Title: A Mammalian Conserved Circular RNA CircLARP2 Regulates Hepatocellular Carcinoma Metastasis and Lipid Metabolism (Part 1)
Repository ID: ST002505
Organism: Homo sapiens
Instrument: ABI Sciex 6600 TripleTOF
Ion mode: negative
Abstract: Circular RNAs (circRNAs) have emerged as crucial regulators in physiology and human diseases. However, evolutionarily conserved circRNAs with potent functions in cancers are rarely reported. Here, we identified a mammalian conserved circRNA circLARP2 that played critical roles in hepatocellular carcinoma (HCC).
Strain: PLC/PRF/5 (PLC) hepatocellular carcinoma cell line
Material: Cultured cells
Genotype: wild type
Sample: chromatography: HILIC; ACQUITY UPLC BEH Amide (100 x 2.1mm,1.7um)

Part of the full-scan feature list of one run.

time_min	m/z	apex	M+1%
3.00	457.182	1.7e5	-
3.00	419.303	1.5e5	-
3.00	513.135	1.4e5	-
3.00	604.152	1.2e5	59
3.00	498.851	1.1e5	-
3.02	435.290	4.1e5	28
3.02	519.152	2.3e5	-
3.02	655.128	1.4e5	-
3.04	552.369	1.0e6	37
3.04	303.234	8.6e5	30
3.04	492.348	4.3e5	31
3.04	371.222	3.7e5	23
3.04	433.192	2.5e5	25
3.04	478.392	1.7e5	37
3.04	392.267	1.5e5	-
3.06	352.921	1.7e5	-
3.06	501.180	1.6e5	-
3.08	620.357	1.4e5	27
3.13	365.282	1.0e5	-
3.17	391.264	2.2e5	-
3.17	467.258	1.4e5	30
3.18	399.270	5.1e5	24
3.24	554.385	1.6e5	37
3.29	425.286	1.7e5	22
3.31	668.281	1.3e5	33
3.33	532.304	4.9e5	29
3.33	600.292	1.8e5	37
3.33	662.263	1.3e5	19
3.35	594.275	1.2e5	-
3.44	490.333	1.1e5	-
3.47	340.287	3.5e5	24
3.60	411.292	2.9e5	32
3.65	377.275	1.7e5	25
3.76	550.285	1.7e5	37
3.78	669.270	1.3e5	-
3.80	533.294	9.4e5	34
3.80	595.265	2.4e5	29
3.80	601.282	2.4e5	31
3.80	663.252	1.8e5	44
3.80	362.285	1.4e5	27
3.80	731.240	1.2e5	52
3.81	372.313	2.8e5	21
3.81	523.265	1.2e5	39
3.87	413.286	4.2e5	24
3.89	462.328	1.6e5	26
3.89	481.274	1.3e5	-
3.96	365.253	2.1e5	30
3.98	596.396	1.6e5	52
4.07	478.332	1.1e5	-
4.10	488.896	1.4e5	-
4.14	451.312	2.0e5	20
4.15	556.884	1.3e5	-
4.24	403.308	2.6e5	23
4.28	323.221	5.1e5	17
4.28	731.403	2.3e5	40
4.28	669.432	1.5e5	33
4.28	657.143	1.3e5	-
4.28	313.193	1.2e5	-
4.28	502.225	1.1e5	-
4.28	873.651	1.1e5	71
4.28	725.386	1.0e5	34
4.30	393.279	8.1e5	24
4.30	385.192	7.2e5	21
4.30	355.160	5.0e5	16
4.30	453.180	3.3e5	17
4.30	231.932	3.3e5	-
4.30	521.167	3.0e5	21
4.30	595.427	2.8e5	36
4.30	533.457	2.6e5	44
4.30	663.415	2.5e5	32
4.30	515.150	2.3e5	25
4.30	391.209	2.3e5	30
4.30	589.155	2.2e5	26
4.30	446.163	2.2e5	19
4.30	601.445	1.7e5	35
4.30	459.197	1.5e5	20
4.30	301.239	1.4e5	22
4.30	941.639	1.2e5	60
4.30	374.133	1.2e5	-
4.30	527.184	1.1e5	28
4.30	656.399	1.1e5	-
4.30	400.157	1.1e5	-
4.32	799.391	1.8e5	39
4.32	583.138	1.4e5	29
4.33	651.126	1.1e5	-
4.42	472.349	1.2e5	-
4.50	721.464	1.6e5	-
4.50	381.175	1.4e5	24
4.50	401.179	1.2e5	-
4.51	479.196	5.7e5	24
4.51	547.183	4.8e5	23
4.51	615.171	3.4e5	26
4.51	585.488	1.8e5	58
4.51	715.447	1.8e5	47
4.51	609.154	1.7e5	23
4.51	420.298	1.6e5	-
4.51	427.180	1.5e5	29
4.51	327.255	1.4e5	-
4.51	851.422	1.4e5	44
4.51	653.477	1.3e5	55
4.53	349.237	1.5e6	21
4.53	393.279	1.4e6	27
4.53	411.208	1.2e6	22
4.53	417.225	4.1e5	22
4.53	723.598	3.7e5	37
4.53	485.213	3.3e5	19
4.53	541.166	3.0e5	23
4.53	639.559	2.1e5	44
4.53	473.272	1.9e5	-
4.53	683.159	1.6e5	33
4.53	647.459	1.6e5	41
4.53	395.230	1.6e5	30
4.53	783.435	1.5e5	50
4.53	677.141	1.5e5	42
4.53	339.210	1.5e5	-
4.53	745.130	1.2e5	-
4.55	502.225	3.8e5	25
4.55	553.200	2.2e5	25
4.55	570.213	1.4e5	-
4.55	293.177	1.3e5	-
4.55	631.144	1.2e5	-
4.55	563.156	1.2e5	-
4.55	447.272	1.1e5	-
4.57	283.265	1.2e5	-
4.58	580.401	1.4e5	40
4.62	294.886	1.5e5	-
4.64	498.851	1.2e5	-
4.71	427.301	1.8e5	-
4.82	504.867	1.1e5	-
4.96	690.294	1.3e5	31
4.98	628.323	1.6e5	33
5.00	622.306	1.2e5	35
5.01	560.336	3.8e5	35
5.45	459.329	2.2e5	36
5.93	624.427	1.2e5	41
5.93	359.155	1.2e5	-
5.94	650.443	4.0e5	39
5.94	578.143	1.2e5	46
5.98	443.249	8.3e5	35
5.98	489.255	1.4e5	40
6.00	559.219	1.2e5	41
6.03	506.364	2.4e5	30
6.05	436.879	1.5e5	-
6.07	583.379	6.5e5	34
6.07	572.855	1.1e5	-
6.10	374.908	1.2e5	-
6.14	368.891	2.7e5	-
6.14	306.920	2.6e5	-
6.14	300.903	2.3e5	-
6.14	488.896	2.0e5	-
6.14	232.915	1.8e5	-
6.14	1368.768	1.3e5	71
6.16	420.908	2.7e5	-
6.16	439.890	2.1e5	-
6.16	550.866	2.0e5	-
6.16	424.913	1.8e5	-
6.16	712.841	1.8e5	-
6.16	556.884	1.5e5	-
6.16	282.937	1.4e5	-
6.16	718.859	1.3e5	-
6.16	624.871	1.2e5	-
6.16	676.458	1.2e5	-
6.16	350.925	1.0e5	-
6.17	440.890	6.7e5	-
6.17	644.853	2.5e5	-
6.17	225.898	2.2e5	-
6.17	650.870	2.0e5	-
6.17	352.921	1.9e5	-
6.17	356.925	1.8e5	-
6.17	434.873	1.6e5	-
6.17	530.868	1.6e5	-
6.17	284.933	1.5e5	-
6.17	618.853	1.5e5	-
6.17	336.943	1.5e5	-
6.17	308.908	1.4e5	-
6.17	288.954	1.3e5	-
6.17	598.857	1.3e5	-
6.17	433.873	1.2e5	-
6.17	544.849	1.1e5	-
6.20	446.907	9.6e5	-
6.20	203.060	8.0e5	-
6.20	288.937	6.1e5	14
6.20	508.878	6.0e5	13
6.20	256.956	5.8e5	-
6.20	514.895	5.7e5	9
6.20	226.966	5.4e5	-
6.20	452.924	5.4e5	-
6.20	326.905	4.4e5	-
6.20	249.979	4.1e5	-
6.20	311.170	4.1e5	-
6.20	576.865	3.9e5	-
6.20	582.882	3.8e5	-
6.20	414.891	3.6e5	-
6.20	294.954	3.5e5	26
6.20	371.902	2.9e5	-
6.20	293.177	2.7e5	-
6.20	482.879	2.5e5	-
6.20	520.912	2.4e5	-
6.20	285.909	2.3e5	-
6.20	399.324	2.1e5	-
6.20	332.923	2.1e5	-
6.20	303.914	1.9e5	-
6.20	305.918	1.8e5	-
6.20	377.274	1.7e5	-
6.20	964.422	1.6e5	-
6.20	588.900	1.6e5	-
6.20	396.892	1.6e5	-
6.20	224.939	1.5e5	-
6.20	1070.471	1.4e5	-
6.20	638.836	1.4e5	-
6.20	502.861	1.3e5	-
6.20	385.192	1.2e5	-
6.20	1131.438	1.2e5	60
6.20	268.955	1.2e5	-
6.20	686.842	1.2e5	-
6.20	260.917	1.1e5	-
6.20	240.911	1.1e5	-
6.21	933.493	9.7e5	56
6.21	384.937	7.7e5	-
6.21	1326.758	7.3e5	60
6.21	230.956	5.0e5	-
6.21	336.329	3.9e5	24
6.21	278.916	3.4e5	-
6.21	258.917	3.1e5	-
6.21	373.308	3.0e5	-
6.21	362.942	2.9e5	-
6.21	254.918	2.6e5	-
6.21	339.201	2.4e5	-
6.21	262.938	2.2e5	-
6.21	217.112	2.0e5	-
6.21	1063.450	1.7e5	47
6.21	570.849	1.7e5	-
6.21	536.374	1.6e5	-
6.21	400.910	1.5e5	-
6.21	328.905	1.4e5	-
6.21	209.927	1.4e5	-
6.21	416.897	1.3e5	-
6.21	360.915	1.3e5	-
6.21	322.915	1.1e5	-
6.21	507.877	1.1e5	-
6.21	484.885	1.1e5	-
6.23	766.527	3.2e5	41
6.23	239.903	2.2e5	-
6.23	365.886	2.0e5	-
6.23	995.462	1.9e5	54
6.23	233.931	1.8e5	-
6.23	207.931	1.8e5	-
6.23	255.234	1.7e5	-
6.23	388.875	1.6e5	-
6.23	323.222	1.5e5	-
6.23	1137.455	1.4e5	-
6.23	501.861	1.1e5	-
6.25	1001.481	4.7e5	53
6.25	325.185	4.0e5	21
6.25	1069.468	2.4e5	-
6.25	248.901	1.9e5	-
6.25	264.935	1.9e5	-
6.25	204.957	1.8e5	-
6.25	254.927	1.8e5	-
6.25	297.154	1.5e5	-
6.25	207.976	1.5e5	-
6.25	765.474	1.5e5	59
6.25	402.886	1.1e5	-
6.26	372.305	1.1e6	-
6.26	419.241	1.1e6	21
6.26	265.149	9.4e5	14
6.26	481.211	7.5e5	32
6.26	487.228	5.9e5	-
6.26	691.506	5.4e5	44
6.26	474.194	5.2e5	28
6.26	617.187	4.6e5	23
6.26	555.216	4.4e5	-
6.26	474.364	4.3e5	42
6.26	374.302	3.3e5	31
6.26	543.182	3.1e5	-
6.26	445.240	3.0e5	32
6.26	685.174	3.0e5	22
6.26	397.246	2.7e5	29
6.26	236.106	1.9e5	-
6.26	465.234	1.8e5	-
6.26	401.079	1.5e5	-
6.26	429.195	1.5e5	-
6.26	747.145	1.5e5	-
6.26	562.390	1.4e5	-
6.26	623.203	1.4e5	-
6.26	468.899	1.2e5	-
6.26	610.170	1.1e5	-
6.26	965.427	1.1e5	-
6.29	549.199	5.8e5	23
6.29	329.271	3.6e5	20
6.29	611.170	2.1e5	-
6.29	620.601	1.9e5	-
6.29	679.157	1.8e5	-
6.29	631.484	1.5e5	-
6.29	495.223	1.3e5	-
6.29	923.442	1.3e5	-
6.29	351.013	1.1e5	-
6.30	589.520	1.0e6	37
6.30	791.490	9.8e5	-
6.30	657.508	5.4e5	49
6.30	651.491	4.1e5	47
6.30	341.224	3.5e5	-
6.30	725.495	3.1e5	44
6.30	787.466	3.1e5	41
6.30	793.493	2.4e5	42
6.30	855.453	1.9e5	45
6.30	712.461	1.8e5	-
6.30	403.195	1.5e5	-
6.30	311.203	1.5e5	-
6.30	343.221	1.2e5	-
6.30	781.450	1.2e5	-
6.30	393.242	1.1e5	-
6.32	383.191	5.5e5	25
6.32	719.478	4.3e5	33
6.32	231.932	4.0e5	-
6.32	895.774	2.5e5	68
6.32	889.758	1.8e5	55
6.32	957.745	1.8e5	45
6.32	368.243	1.5e5	-
6.32	963.761	1.4e5	81
6.32	859.478	1.3e5	-
6.32	1025.732	1.3e5	-
6.34	849.439	1.1e5	-
6.36	1123.678	1.9e5	60
6.36	238.932	1.5e5	-
6.43	806.558	1.5e5	66
6.45	1352.775	4.4e5	81
6.45	749.549	1.0e5	-
6.50	792.494	5.4e5	-
6.50	694.469	2.3e5	37
6.50	792.542	1.7e5	38
6.52	657.500	2.3e5	43
6.54	717.522	9.1e5	41
6.54	488.896	1.5e5	-
6.54	853.496	1.1e5	-
6.54	550.866	1.1e5	-
6.55	913.587	1.9e5	58
6.55	785.509	1.8e5	40
6.55	556.884	1.1e5	-
6.59	841.506	1.6e5	59
6.59	1029.596	1.2e5	57
6.59	766.528	1.0e5	39
6.61	961.609	1.0e6	58
6.61	951.580	8.3e5	62
6.61	508.878	2.3e5	-
6.61	1149.695	1.8e5	57
6.61	576.866	1.6e5	-
6.61	978.599	1.6e5	83
6.61	1141.636	1.1e5	58
6.62	278.916	1.2e5	-
6.64	717.475	1.7e5	47
6.64	644.854	1.3e5	-
6.66	505.335	1.5e5	48
6.68	903.467	1.6e5	99
6.75	720.486	3.6e5	41
6.78	610.448	2.2e5	33
6.84	817.506	6.0e5	47
6.86	885.493	1.1e5	44
6.89	829.491	1.4e5	57
6.93	520.379	6.6e5	30
6.93	588.367	1.3e5	42
6.95	1340.775	3.9e5	68
6.95	564.346	2.3e5	33
6.96	805.493	5.0e5	41
6.98	866.559	1.1e5	46
7.05	855.506	7.7e5	50
7.05	459.329	1.3e5	43
7.07	705.522	9.4e5	45
7.07	645.500	2.3e5	50
7.07	773.510	2.1e5	38
7.07	1137.695	1.5e5	80
7.07	1372.799	1.3e5	73
7.07	923.495	1.3e5	58
7.09	396.350	3.9e5	36
7.11	422.366	1.0e6	24
7.11	490.353	2.3e5	37
7.11	760.553	1.2e5	74
7.12	867.522	3.8e5	56
7.12	888.562	2.9e5	43
7.12	956.550	1.6e5	48
7.14	901.550	1.0e5	57
7.16	818.559	1.4e5	41
7.18	1285.733	1.1e5	66
7.20	824.533	2.0e5	49
7.21	763.564	1.1e6	47
7.21	831.552	2.3e5	49
7.21	703.542	1.9e5	45
7.23	708.485	1.7e5	26
7.25	780.520	3.1e5	51
7.25	927.540	1.2e5	-
7.27	1243.721	2.3e5	62
7.27	1311.709	1.1e5	56
7.28	352.921	1.1e5	-
7.30	796.517	1.0e6	49
7.30	717.474	3.4e5	34
7.30	864.504	1.7e5	74
7.30	736.496	1.4e5	39
7.30	374.908	1.3e5	-
7.32	932.492	1.0e5	59
7.34	731.538	5.6e5	41
